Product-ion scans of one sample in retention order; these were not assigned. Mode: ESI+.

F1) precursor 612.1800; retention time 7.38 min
572.9979 = 6
420.9912 = 11
417.0334 = 7
402.9822 = 10
383.2450 = 5
357.0657 = 100
356.0704 = 27
355.0683 = 49
299.0606 = 13
287.0046 = 21
286.0090 = 16
285.0090 = 29
283.0469 = 11
282.0497 = 6
281.0486 = 7
241.0923 = 6
239.0922 = 12
223.0807 = 7
221.0830 = 22
158.9623 = 8
149.0441 = 16
91.0571 = 8

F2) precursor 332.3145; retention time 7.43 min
316.0440 = 7
315.1228 = 77
314.1266 = 100
304.3127 = 13
297.1614 = 7
296.3085 = 8
291.0612 = 19
290.1547 = 12
288.9753 = 6
288.2124 = 5
287.1907 = 10
286.1880 = 12
284.1808 = 13
276.2007 = 5
260.2137 = 8
246.1397 = 5
239.1102 = 8
218.9772 = 5
216.2303 = 6
211.0932 = 18
122.0085 = 14
108.1024 = 6

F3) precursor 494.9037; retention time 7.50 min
486.3667 = 4
477.9801 = 26
477.1739 = 29
476.2679 = 19
471.8506 = 19
465.2796 = 5
459.2778 = 3
454.9770 = 2
453.8663 = 100
451.2984 = 3
449.2881 = 3
435.1753 = 4
413.0042 = 2
400.9974 = 3
381.0870 = 5
341.1850 = 2
184.0289 = 2

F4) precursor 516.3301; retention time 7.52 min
507.8485 = 16
507.0514 = 23
500.0277 = 25
499.2856 = 81
498.4668 = 100
493.0018 = 16
486.2546 = 9
481.1286 = 31
480.1995 = 17
475.8892 = 36
474.8873 = 76
474.0718 = 15
473.3956 = 13
472.2860 = 14
470.4341 = 10
460.3186 = 22
459.2880 = 8
456.9352 = 14
455.7515 = 34
415.2319 = 8
403.0739 = 9
402.1513 = 13

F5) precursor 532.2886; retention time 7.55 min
523.9302 = 22
523.1594 = 22
521.3364 = 9
516.0684 = 17
515.2684 = 83
514.2390 = 100
513.5345 = 12
510.8333 = 9
505.1809 = 8
504.1364 = 24
502.2379 = 42
501.2996 = 12
497.1904 = 35
490.8299 = 10
489.4827 = 9
488.2017 = 11
479.2248 = 8
472.4072 = 13
471.3198 = 16
445.2550 = 14
418.1894 = 10
391.3869 = 15

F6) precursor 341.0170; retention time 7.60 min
326.0394 = 11
325.0043 = 5
324.1192 = 22
323.1867 = 100
322.2310 = 19
313.2037 = 7
305.2536 = 11
299.2076 = 5
297.1199 = 7
295.1567 = 9
285.1882 = 9
284.2388 = 6
281.2713 = 10
271.1299 = 6
270.2650 = 5
269.1910 = 6
267.2555 = 5
253.1423 = 5
251.1775 = 14
239.1616 = 7
212.2053 = 6
171.1909 = 6

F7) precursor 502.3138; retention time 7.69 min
493.9834 = 14
493.0209 = 9
487.2335 = 3
485.3103 = 100
484.2504 = 52
472.4674 = 7
470.5563 = 3
467.2213 = 8
461.7964 = 4
460.8898 = 10
459.2990 = 12
458.0452 = 5
456.2322 = 4
445.1299 = 4
443.2059 = 4
440.1725 = 3
431.4140 = 4
426.2058 = 3
415.2399 = 9
379.8470 = 3
361.2755 = 35
352.1891 = 3

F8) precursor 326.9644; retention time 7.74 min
310.0957 = 5
309.1260 = 100
308.1921 = 10
299.2444 = 3
297.0317 = 5
291.2992 = 6
283.0656 = 4
281.1427 = 21
271.0890 = 5
269.1329 = 9
267.1994 = 5
257.0948 = 12
256.1499 = 6
253.1941 = 7
251.0219 = 72
239.1123 = 4
233.1485 = 10
221.1167 = 4
212.0613 = 3
177.1095 = 4
174.9663 = 4
133.0055 = 7

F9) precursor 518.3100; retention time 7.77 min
510.0452 = 12
509.2033 = 17
507.0755 = 12
501.9117 = 13
501.2122 = 90
500.2745 = 100
495.9446 = 20
489.2550 = 7
488.4045 = 17
483.3192 = 38
482.3335 = 8
477.9603 = 51
477.0163 = 50
474.3618 = 9
473.0809 = 8
462.3550 = 8
459.2758 = 13
458.1974 = 16
455.2694 = 10
445.2569 = 24
442.2903 = 11
431.3126 = 9

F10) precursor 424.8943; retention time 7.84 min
416.8497 = 7
408.1850 = 23
407.2187 = 100
406.1763 = 34
395.1717 = 11
393.2517 = 5
389.2042 = 13
388.1618 = 5
384.0772 = 5
381.0782 = 4
380.2354 = 5
379.2101 = 5
369.1793 = 11
368.1676 = 10
365.1453 = 4
351.1260 = 4
331.0002 = 9
327.3521 = 4
311.0479 = 11
309.1643 = 8
269.1680 = 5
158.9034 = 90

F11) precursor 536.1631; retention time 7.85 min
520.9150 = 33
519.9375 = 2
518.9330 = 3
460.9487 = 5
415.0349 = 12
359.0270 = 15
344.9747 = 35
341.0160 = 5
326.9635 = 4
299.0603 = 100
283.0299 = 3
281.0497 = 61
239.0933 = 6
225.0419 = 8
223.0627 = 6
221.0832 = 10
184.0713 = 2
167.0546 = 17
149.0441 = 53
91.0571 = 3

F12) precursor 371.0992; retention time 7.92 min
371.1016 = 26
355.0672 = 35
353.1754 = 12
343.1109 = 5
335.1640 = 8
301.1169 = 17
285.0085 = 100
268.9774 = 10
256.1597 = 10
255.1541 = 7
233.1492 = 22
221.1528 = 6
215.1737 = 6
201.0638 = 5
196.1012 = 6
195.0986 = 10
166.0915 = 9
165.0875 = 37
163.0717 = 10
149.0448 = 5
111.0437 = 7
91.0570 = 15

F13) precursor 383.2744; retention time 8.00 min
365.1657 = 5
337.2234 = 5
313.1681 = 51
291.1856 = 2
269.7448 = 6
269.1395 = 100
247.1297 = 13
209.0565 = 26
165.0499 = 29

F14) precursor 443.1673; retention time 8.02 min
434.0773 = 5
426.1763 = 13
425.1714 = 100
424.3225 = 6
413.2225 = 26
407.2184 = 5
402.0689 = 17
399.3430 = 4
397.2505 = 4
387.2442 = 5
383.3000 = 7
348.9157 = 3
323.1430 = 4
309.0723 = 86
293.0780 = 15
291.0843 = 23
279.1310 = 15
272.8665 = 3
163.0087 = 10
158.9313 = 24
133.0088 = 14
119.0513 = 48

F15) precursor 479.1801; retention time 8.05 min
470.5137 = 9
462.9915 = 6
462.0635 = 46
461.0713 = 100
449.2679 = 9
444.2517 = 4
443.2542 = 4
438.9138 = 5
437.9485 = 6
418.9889 = 18
397.1369 = 32
379.2527 = 4
365.1235 = 7
361.0836 = 33
359.1607 = 4
345.0839 = 10
343.1160 = 12
341.1912 = 4
279.0783 = 28
251.0889 = 37
133.0812 = 4
119.0278 = 62

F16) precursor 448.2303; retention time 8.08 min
440.8445 = 8
439.9547 = 9
433.0468 = 18
432.1708 = 90
431.1896 = 55
430.4212 = 6
421.2977 = 5
419.1675 = 8
417.1738 = 3
413.3276 = 7
407.0829 = 4
405.2446 = 5
403.1922 = 6
393.0432 = 100
389.1871 = 8
379.2088 = 4
377.1848 = 3
373.2755 = 3
334.9456 = 7
315.1805 = 14
295.1919 = 4
239.1390 = 3

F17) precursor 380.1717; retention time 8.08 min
374.9210 = 9
362.1640 = 7
344.9761 = 7
321.3883 = 6
320.1374 = 8
310.2039 = 13
309.2020 = 45
299.0156 = 100
286.0709 = 13
280.7884 = 7
266.1808 = 11
265.1762 = 42
242.9541 = 9
240.7864 = 6
233.1486 = 9
198.9893 = 17
196.1889 = 7
180.9798 = 20
167.0678 = 7
129.0211 = 7
107.9663 = 21
106.9662 = 6

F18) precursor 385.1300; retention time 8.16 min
271.1752 = 2
270.1743 = 21
269.1711 = 15
263.0434 = 4
248.1690 = 8
247.1657 = 5
221.0679 = 2
220.9716 = 56
210.1176 = 4
209.1136 = 5
202.9612 = 40
182.1237 = 3
181.1185 = 8
166.0920 = 41
166.0801 = 9
165.0876 = 100
120.0437 = 3

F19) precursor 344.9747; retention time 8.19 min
336.3437 = 2
328.9615 = 13
328.1444 = 19
327.1720 = 100
326.3147 = 22
317.1868 = 3
314.9899 = 6
313.1505 = 6
310.1535 = 4
309.2765 = 7
307.2614 = 2
301.1308 = 6
299.1536 = 7
298.2900 = 4
289.2528 = 5
285.0919 = 9
282.2957 = 2
271.1718 = 3
243.1315 = 3
242.1344 = 3
240.9552 = 16
213.0492 = 6

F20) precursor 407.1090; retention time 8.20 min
407.1093 = 66
325.0313 = 100
281.0420 = 7
242.9535 = 60
198.9638 = 27

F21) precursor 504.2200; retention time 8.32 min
487.2087 = 100
486.2343 = 12
485.5679 = 2
469.2986 = 12
431.1886 = 9
385.1998 = 2

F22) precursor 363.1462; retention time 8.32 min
346.9736 = 2
345.1026 = 3
344.9748 = 36
326.9660 = 4
317.2075 = 3
307.1077 = 23
293.1718 = 4
293.0834 = 5
281.1708 = 7
269.0794 = 9
263.1597 = 3
251.0457 = 100
249.1447 = 4
233.1503 = 8
225.0897 = 5
219.1362 = 2
213.0540 = 2
197.0951 = 2
191.1053 = 6
151.0716 = 9
149.0226 = 4
121.0279 = 4

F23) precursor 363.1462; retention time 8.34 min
354.0712 = 3
346.1406 = 16
345.0851 = 100
335.2088 = 7
333.2138 = 5
331.2170 = 6
329.0664 = 5
327.0575 = 37
322.2408 = 4
319.2000 = 7
317.1242 = 11
307.0700 = 98
303.1241 = 5
299.2486 = 4
293.1921 = 9
281.1037 = 4
269.1019 = 4
265.1501 = 5
250.9852 = 6
247.0722 = 22
195.1333 = 5
148.9897 = 3

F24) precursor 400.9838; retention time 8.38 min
400.9828 = 100
387.0627 = 16
369.0522 = 12
344.9757 = 1
337.0253 = 1
331.1638 = 2
311.2927 = 1
302.2440 = 1
287.1375 = 2
285.1223 = 2
281.1739 = 1
272.9569 = 1
254.9470 = 3
233.1496 = 2
227.0577 = 1
195.1369 = 2
144.9800 = 1
126.9697 = 1
121.0917 = 1
120.0884 = 15
119.0850 = 22
119.0491 = 2

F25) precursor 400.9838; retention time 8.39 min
386.0062 = 18
384.1779 = 14
383.1900 = 94
382.2595 = 14
373.2611 = 5
371.2974 = 15
369.1131 = 81
365.2411 = 14
355.2654 = 8
345.1061 = 37
337.0796 = 10
331.2232 = 11
319.0185 = 100
311.2773 = 5
301.1655 = 5
287.1980 = 10
281.2573 = 6
265.0821 = 50
236.9936 = 10
121.1176 = 5
120.0327 = 35
119.0280 = 54

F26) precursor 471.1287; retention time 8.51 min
462.3647 = 15
454.1550 = 40
453.1320 = 100
443.2705 = 12
441.2410 = 46
439.2808 = 6
436.1588 = 5
435.2355 = 8
429.1965 = 5
427.1428 = 12
425.1745 = 7
415.1555 = 9
411.2527 = 19
401.2977 = 24
383.3060 = 6
382.2910 = 8
381.3557 = 12
371.2846 = 23
369.2391 = 6
357.0105 = 5
321.2058 = 5
119.1255 = 16

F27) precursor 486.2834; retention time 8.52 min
469.1547 = 33
462.9227 = 54
452.9090 = 27
432.2191 = 29
390.2379 = 54
372.2275 = 66
364.8250 = 28
318.0347 = 28
297.3618 = 28
287.8143 = 26
283.1698 = 27
277.7404 = 26
263.0443 = 54
255.0131 = 26
248.1382 = 27
211.1898 = 25
142.1316 = 27
119.0853 = 100
113.0481 = 26

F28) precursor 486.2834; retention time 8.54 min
477.8252 = 19
477.1337 = 25
470.1861 = 14
469.1900 = 82
468.2742 = 100
458.1462 = 7
456.3745 = 11
454.2414 = 7
451.1637 = 18
444.9582 = 7
442.2434 = 12
440.2096 = 11
430.1334 = 9
426.3001 = 8
413.0336 = 19
404.1091 = 7
399.1990 = 30
397.3541 = 8
372.2426 = 12
355.2234 = 7
339.2271 = 7
293.2345 = 12

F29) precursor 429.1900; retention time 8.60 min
411.1760 = 11
341.0151 = 12
318.9030 = 4
309.1087 = 3
279.1799 = 3
133.0098 = 2
119.0340 = 100

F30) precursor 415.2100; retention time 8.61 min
398.1785 = 2
397.2065 = 11
295.0972 = 32
279.1638 = 5
277.0944 = 7
259.0655 = 2
247.0853 = 3
151.0214 = 2
132.9919 = 6
126.9747 = 7
119.0397 = 100
91.0395 = 3

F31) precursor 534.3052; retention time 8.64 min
525.7322 = 18
524.7964 = 9
522.2120 = 7
518.1191 = 9
517.3227 = 100
516.3235 = 88
515.3594 = 7
512.0261 = 5
506.2379 = 5
499.2589 = 33
498.4139 = 4
490.3685 = 7
489.4415 = 12
488.3978 = 9
474.2299 = 5
461.1813 = 7
447.3118 = 8
445.9922 = 4
415.2003 = 4
413.0013 = 4
398.2690 = 4
393.3496 = 4

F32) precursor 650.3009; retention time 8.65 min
412.0609 = 14
411.0592 = 28
410.3369 = 10
394.1688 = 10
254.0372 = 9
217.1054 = 21
212.2077 = 9
184.0724 = 100
173.0796 = 21
156.0729 = 21
155.0695 = 77
139.1579 = 8
95.9158 = 10

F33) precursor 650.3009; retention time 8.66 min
641.6666 = 15
639.2642 = 13
633.3176 = 67
632.3925 = 73
631.3871 = 11
622.4323 = 11
615.2712 = 100
606.4177 = 22
605.4186 = 13
597.2658 = 14
587.3681 = 29
569.2115 = 18
559.2986 = 19
515.2349 = 10
465.3739 = 17
457.2291 = 13
441.2328 = 18
439.2509 = 30
369.1926 = 10
291.1675 = 11
184.0491 = 11
183.1718 = 13

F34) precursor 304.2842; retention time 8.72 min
287.9281 = 7
287.1065 = 89
286.1795 = 100
285.1923 = 6
276.2392 = 7
269.1626 = 15
268.2498 = 29
263.0932 = 6
262.2086 = 6
259.2198 = 19
258.2781 = 13
256.2839 = 27
244.2690 = 5
241.2160 = 15
234.1165 = 74
233.1008 = 55
231.1774 = 6
230.0677 = 5
211.1333 = 6
204.1573 = 9
193.1184 = 5
122.0456 = 21

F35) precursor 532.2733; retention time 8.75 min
523.8560 = 2
516.1525 = 2
515.2330 = 96
514.3088 = 17
513.3597 = 3
504.1270 = 3
502.1748 = 3
497.2274 = 100
471.3412 = 5
459.2295 = 11
453.2121 = 8
441.1412 = 23
415.2163 = 4
413.2371 = 7
411.0915 = 2
397.2255 = 3
303.1195 = 3

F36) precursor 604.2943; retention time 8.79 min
587.3089 = 55
586.3025 = 8
569.2927 = 100
568.4275 = 2
543.3021 = 9
531.1880 = 15
525.2783 = 7
513.2320 = 56
487.2631 = 5
485.2274 = 10
469.2571 = 10
467.1984 = 5
413.2385 = 2
375.2103 = 3
273.0890 = 2
265.2292 = 3

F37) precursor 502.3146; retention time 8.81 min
493.9224 = 9
493.1558 = 13
486.0999 = 9
485.2693 = 100
484.1950 = 67
475.2148 = 4
472.3089 = 19
467.2688 = 33
461.2166 = 5
459.2773 = 8
458.1633 = 6
456.3000 = 11
446.1993 = 5
442.3098 = 11
441.2763 = 4
440.1677 = 4
429.2613 = 6
417.2770 = 4
415.2320 = 8
409.2180 = 6
396.2314 = 4
361.3603 = 42

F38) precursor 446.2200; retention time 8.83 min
437.9169 = 2
437.1486 = 6
430.0966 = 71
429.1925 = 100
428.2628 = 31
427.3248 = 3
418.2704 = 2
415.1822 = 2
411.2318 = 16
410.3634 = 3
402.2708 = 4
390.2357 = 3
389.4084 = 3
386.2184 = 3
375.3448 = 2
342.0959 = 3
335.1528 = 10
312.1357 = 2
297.1864 = 3
280.0913 = 3
279.1003 = 4
119.0851 = 3

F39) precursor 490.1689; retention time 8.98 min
473.2113 = 33
472.1896 = 95
455.2042 = 14
444.1825 = 27
434.2480 = 9
431.1839 = 14
427.1862 = 23
416.1767 = 8
413.2356 = 23
396.1272 = 44
340.1079 = 10
299.1516 = 10
295.0457 = 12
279.1413 = 9
265.0440 = 15
246.0523 = 10
204.8999 = 8
149.9991 = 8
148.9880 = 13
135.0470 = 9
132.9842 = 27
119.0341 = 100

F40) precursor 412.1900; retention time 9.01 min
394.0797 = 3
317.1158 = 3
245.1497 = 5
227.0822 = 100
211.0736 = 3
209.1161 = 29
135.0798 = 11
134.0675 = 8
133.0642 = 19
111.0434 = 4

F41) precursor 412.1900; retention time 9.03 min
395.1404 = 100
394.4259 = 9
227.0484 = 78
209.0703 = 20

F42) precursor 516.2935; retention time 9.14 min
507.8510 = 18
507.1441 = 10
500.1580 = 7
499.1772 = 100
498.1488 = 89
494.6817 = 7
488.2513 = 9
486.3028 = 12
481.1537 = 41
480.4756 = 7
474.4576 = 8
473.3050 = 11
472.6649 = 9
470.2469 = 14
460.2467 = 78
459.2216 = 22
456.2889 = 9
455.4819 = 8
429.2455 = 14
404.2397 = 8
375.2534 = 9
364.0673 = 7

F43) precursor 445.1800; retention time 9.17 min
436.6901 = 5
429.0781 = 100
428.1529 = 13
427.1721 = 80
426.3895 = 9
409.2759 = 5
399.2013 = 8
389.2347 = 6
385.1703 = 3
351.0302 = 4
341.0823 = 6
331.1573 = 4
311.0626 = 66
309.1605 = 3
297.0603 = 33
295.1596 = 8
293.0497 = 16
281.1116 = 4
279.0564 = 17
149.0089 = 5
132.9901 = 5
119.0163 = 21

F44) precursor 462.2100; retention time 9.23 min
453.0409 = 2
445.1500 = 100
444.2041 = 31
434.2879 = 2
431.2408 = 6
430.2058 = 3
427.1793 = 6
418.2129 = 2
416.2667 = 5
406.2328 = 3
402.1735 = 2
380.0395 = 4
311.1272 = 3
119.1211 = 2

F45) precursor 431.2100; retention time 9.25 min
413.1962 = 44
412.1952 = 10
369.1866 = 4
343.1561 = 15
325.1627 = 12
320.8944 = 10
320.1030 = 6
319.0193 = 10
311.1155 = 22
295.0810 = 18
293.0737 = 5
281.1333 = 51
280.0974 = 12
279.0850 = 11
277.0989 = 5
267.1050 = 14
149.0166 = 4
135.0437 = 90
133.0169 = 9
126.9815 = 7
120.0325 = 7
119.0392 = 100

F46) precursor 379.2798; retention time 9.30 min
362.1193 = 9
361.1714 = 26
351.1823 = 2
349.2260 = 9
347.1531 = 3
343.1403 = 5
333.1837 = 15
323.1671 = 3
319.1372 = 2
309.1423 = 61
303.1699 = 14
279.1201 = 2
265.1200 = 100
233.0907 = 5
227.0323 = 2

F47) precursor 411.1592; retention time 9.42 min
394.2200 = 9
393.2027 = 57
383.2427 = 6
375.1613 = 5
365.1822 = 7
355.1586 = 35
351.1792 = 4
337.1115 = 7
317.1021 = 48
305.1040 = 12
293.1129 = 31
277.1365 = 18
267.0993 = 6
265.0790 = 23
261.0771 = 23
243.0552 = 82
237.0739 = 28
215.0459 = 5
211.0487 = 8
132.9924 = 100
119.0238 = 5
111.0101 = 12

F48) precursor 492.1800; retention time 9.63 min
483.3446 = 35
476.1739 = 8
475.2386 = 100
474.1829 = 70
457.3025 = 24
448.2518 = 4
447.1671 = 4
446.1682 = 24
436.2813 = 12
432.2297 = 8
431.4016 = 7
429.2180 = 8
415.1849 = 14
397.9658 = 4
358.1113 = 9
342.0762 = 6
297.1844 = 6
279.1095 = 4
235.0670 = 6
151.0872 = 4
134.9795 = 4
119.0346 = 8

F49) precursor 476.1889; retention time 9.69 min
459.2160 = 49
458.2091 = 32
441.1819 = 15
430.1924 = 84
420.2406 = 37
419.2569 = 6
413.1855 = 27
400.1402 = 7
399.1573 = 50
356.0363 = 20
338.1459 = 6
297.1246 = 10
279.0818 = 28
267.1127 = 12
263.0822 = 4
251.1237 = 29
238.0157 = 5
223.1022 = 7
180.1206 = 6
135.0132 = 5
133.0026 = 7
119.0387 = 100

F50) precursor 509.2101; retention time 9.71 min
492.2126 = 100
491.2581 = 78
490.3114 = 7
481.2115 = 9
479.2161 = 4
474.1901 = 18
473.3380 = 6
467.1888 = 3
465.2161 = 7
463.1921 = 11
453.1678 = 42
449.1949 = 4
435.2648 = 3
433.2290 = 3
429.2643 = 6
424.1381 = 19
422.2776 = 5
411.3038 = 4
409.1839 = 3
382.2834 = 3
381.1366 = 52
375.2737 = 3

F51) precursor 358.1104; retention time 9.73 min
342.0161 = 3
341.1292 = 22
340.1066 = 100
339.2043 = 5
323.1549 = 5
322.1723 = 4
312.1065 = 95
311.1926 = 3
302.1505 = 3
298.1427 = 3
295.0927 = 37
294.0934 = 12
277.0804 = 12
269.0907 = 9
259.1540 = 2
247.0142 = 3
213.1414 = 3
194.0478 = 4
191.0683 = 10
149.0053 = 13
147.0022 = 3
128.9896 = 3

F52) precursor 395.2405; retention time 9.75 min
378.1567 = 12
377.1731 = 100
367.2365 = 6
363.2009 = 6
359.1472 = 9
353.1322 = 6
351.2223 = 5
349.1571 = 17
339.1068 = 26
335.1488 = 7
325.2624 = 5
321.1612 = 14
289.2733 = 8
281.1628 = 12
277.1216 = 14
261.1134 = 5
245.1143 = 11
235.0901 = 8
227.0634 = 7
221.0627 = 38
211.0583 = 7
201.0092 = 6

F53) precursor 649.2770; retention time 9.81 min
632.3024 = 54
631.3489 = 25
630.5699 = 5
619.3151 = 3
614.2517 = 49
613.2647 = 4
603.3624 = 2
589.3568 = 3
588.2914 = 27
576.1567 = 89
570.2610 = 6
558.1841 = 100
532.2111 = 29
531.2185 = 3
530.1745 = 86
514.2285 = 39
512.1844 = 40
476.1558 = 4
464.4032 = 2
458.1132 = 2
420.0953 = 16
336.0674 = 4

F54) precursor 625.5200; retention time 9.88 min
608.2906 = 12
607.2916 = 19
590.2767 = 3
581.3961 = 2
579.3313 = 2
531.2072 = 4
440.3494 = 3
369.3090 = 3
343.2104 = 3
341.2767 = 32
340.2676 = 2
339.2616 = 100
313.3095 = 3
269.1791 = 7
265.2148 = 3
203.1689 = 5

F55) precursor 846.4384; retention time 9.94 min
846.4269 = 23
830.6821 = 8
829.4694 = 14
828.4595 = 42
827.5383 = 12
822.7308 = 5
811.3746 = 7
802.3607 = 7
767.1951 = 5
745.6730 = 5
661.6290 = 44
647.6448 = 6
646.3558 = 6
586.6326 = 13
581.5400 = 6
564.3630 = 9
507.3215 = 8
505.4487 = 6
459.2253 = 7
432.2819 = 61
415.1772 = 100
295.2582 = 6

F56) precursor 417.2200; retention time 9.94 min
121.0916 = 16
120.0884 = 63
119.0850 = 100

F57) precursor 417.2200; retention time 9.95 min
399.2793 = 4
297.0920 = 23
296.0876 = 18
295.0921 = 6
281.1136 = 3
280.0717 = 2
279.0853 = 7
278.0972 = 6
249.0761 = 3
248.0569 = 2
133.9890 = 3
133.0234 = 5
128.9841 = 2
127.9963 = 4
126.9941 = 7
121.0453 = 17
120.0466 = 70
119.0376 = 100
91.0634 = 3

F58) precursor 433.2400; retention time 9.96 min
416.9029 = 3
416.2042 = 100
415.2502 = 40
397.2871 = 6
391.3232 = 2
389.1070 = 3
387.2532 = 7
377.1414 = 4
373.2683 = 3
363.2520 = 4
359.2618 = 2
345.2113 = 3
322.9306 = 12
320.9190 = 16
318.8983 = 3
299.1950 = 5
297.1329 = 3
236.0929 = 7
235.1717 = 5
136.0895 = 4
135.0766 = 3
119.0710 = 3

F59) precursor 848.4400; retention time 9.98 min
831.4191 = 42
830.6570 = 82
829.8957 = 22
820.3763 = 14
813.4756 = 27
812.8002 = 13
802.3380 = 15
795.3494 = 10
785.4376 = 54
767.3348 = 23
761.4451 = 17
757.3595 = 11
747.5227 = 52
663.5489 = 100
662.6381 = 12
649.6156 = 53
588.5338 = 11
434.2786 = 11
417.2653 = 24
416.3037 = 17
415.2589 = 20
222.0216 = 11

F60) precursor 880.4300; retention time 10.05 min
864.3002 = 3
863.3905 = 11
862.5026 = 15
853.4857 = 2
845.4736 = 22
844.6114 = 3
837.3371 = 5
836.3892 = 6
827.4136 = 3
795.4550 = 3
793.6470 = 3
751.4747 = 2
720.5526 = 2
711.3467 = 5
695.6409 = 3
677.6684 = 3
665.8977 = 13
665.2772 = 100
664.1310 = 3
620.5382 = 3
450.2205 = 35
383.1992 = 3

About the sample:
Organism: Homo sapiens
Instrument: LTQ Orbitrap Velos
Preparation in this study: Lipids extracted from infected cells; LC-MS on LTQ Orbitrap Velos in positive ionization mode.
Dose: MOI 5
Strain: 2B4
Time: 72 h post-infection
Material: cells
Treatment: mock infection
Method: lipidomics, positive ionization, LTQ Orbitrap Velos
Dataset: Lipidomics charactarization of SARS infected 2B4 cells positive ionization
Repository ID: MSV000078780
